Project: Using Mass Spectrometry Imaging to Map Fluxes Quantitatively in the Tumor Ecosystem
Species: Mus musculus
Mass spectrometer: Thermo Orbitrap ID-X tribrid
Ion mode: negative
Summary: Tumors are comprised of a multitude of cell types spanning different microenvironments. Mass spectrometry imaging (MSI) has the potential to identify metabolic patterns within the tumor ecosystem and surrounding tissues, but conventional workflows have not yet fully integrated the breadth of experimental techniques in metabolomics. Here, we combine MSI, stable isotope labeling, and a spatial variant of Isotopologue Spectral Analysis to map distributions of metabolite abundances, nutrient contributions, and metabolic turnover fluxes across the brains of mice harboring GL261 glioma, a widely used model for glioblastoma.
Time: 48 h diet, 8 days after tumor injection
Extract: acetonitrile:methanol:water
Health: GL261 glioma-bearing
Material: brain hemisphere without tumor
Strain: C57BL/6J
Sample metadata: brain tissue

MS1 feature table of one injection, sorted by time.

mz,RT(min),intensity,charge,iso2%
89.024,13.10,1.3e4,-,-
430.849,13.10,1.2e4,-,-
364.877,13.10,1.2e4,-,-
324.885,13.10,1.0e4,-,-
298.906,13.10,1.0e4,-,-
76.969,13.10,8.1e3,-,-
340.882,13.10,7.3e3,-,-
470.842,13.10,7.0e3,-,-
125.900,13.10,6.3e3,-,-
399.849,13.10,5.8e3,-,-
346.867,13.10,4.5e3,-,-
302.903,13.10,4.3e3,-,-
452.832,13.10,3.7e3,-,-
130.087,13.10,3.6e3,-,-
388.858,13.10,3.4e3,-,-
146.966,13.10,3.2e3,-,-
366.863,13.10,2.7e3,-,-
419.845,13.10,2.6e3,-,-
117.019,13.10,2.5e3,-,-
505.813,13.10,2.2e3,-,-
258.909,13.10,2.1e3,-,-
287.900,13.10,1.9e3,-,-
494.823,13.10,1.9e3,-,-
456.831,13.10,1.8e3,-,-
242.944,13.10,1.8e3,-,-
236.931,13.13,1.4e4,-,-
393.863,13.13,1.1e4,-,-
373.867,13.13,1.1e4,-,-
426.850,13.13,9.5e3,-,-
99.006,13.13,9.4e3,-,-
150.962,13.13,9.1e3,-,-
92.022,13.13,8.8e3,-,-
84.991,13.13,8.6e3,-,-
536.814,13.13,8.1e3,-,-
188.936,13.13,7.9e3,-,-
280.921,13.13,7.2e3,-,-
162.957,13.13,7.1e3,-,-
446.845,13.13,5.8e3,-,-
320.886,13.13,5.8e3,-,-
521.822,13.13,5.3e3,-,-
256.918,13.13,4.4e3,-,-
468.840,13.13,3.7e3,-,-
484.850,13.13,3.6e3,-,-
558.794,13.13,2.7e3,-,-
642.777,13.13,2.6e3,-,-
362.876,13.13,2.3e3,-,-
472.827,13.13,2.0e3,-,-
525.810,13.13,1.7e3,-,-
164.978,13.16,2.5e4,-,-
184.968,13.16,2.5e4,-,-
96.988,13.16,9.6e3,-,-
559.812,13.16,2.8e3,-,-
93.009,13.16,2.3e3,-,-
143.032,13.16,2.3e3,-,-
356.904,13.16,2.0e3,-,-
228.958,13.16,1.9e3,-,-
140.978,13.20,8.8e3,-,-
166.953,13.20,6.6e3,-,-
824.730,13.20,5.8e3,-,-
228.927,13.20,5.0e3,-,-
87.009,13.20,4.5e3,-,-
144.973,13.20,4.4e3,-,-
347.886,13.23,2.6e4,-,-
272.922,13.23,1.5e4,-,-
506.832,13.23,1.2e4,1,-
612.794,13.23,8.4e3,-,-
430.849,13.23,5.3e3,-,-
546.824,13.23,4.0e3,-,-
536.816,13.23,4.0e3,-,-
128.980,13.23,3.4e3,-,-
278.942,13.23,3.3e3,-,-
416.899,13.23,2.9e3,-,-
264.926,13.23,2.6e3,-,-
638.779,13.23,2.5e3,-,-
314.900,13.23,2.4e3,-,-
585.794,13.23,2.3e3,-,-
309.951,13.23,2.1e3,-,-
579.809,13.23,2.0e3,-,-
368.384,13.23,1.9e3,-,-
258.913,13.26,3.6e4,-,-
150.962,13.26,2.4e4,-,-
99.006,13.26,2.3e4,-,-
367.882,13.26,2.2e4,-,-
96.988,13.26,2.1e4,-,-
204.971,13.26,1.6e4,-,-
440.861,13.26,1.5e4,-,-
218.921,13.26,1.4e4,-,-
202.953,13.26,1.2e4,-,-
190.955,13.26,1.1e4,-,-
163.994,13.26,8.9e3,-,-
270.943,13.26,8.2e3,-,-
142.996,13.26,5.6e3,-,-
138.999,13.26,5.5e3,-,-
269.959,13.26,5.0e3,-,-
310.935,13.26,4.8e3,-,-
99.043,13.26,4.4e3,-,-
376.906,13.26,4.0e3,-,-
99.020,13.26,3.5e3,-,-
296.919,13.26,3.4e3,-,-
521.826,13.26,3.1e3,-,-
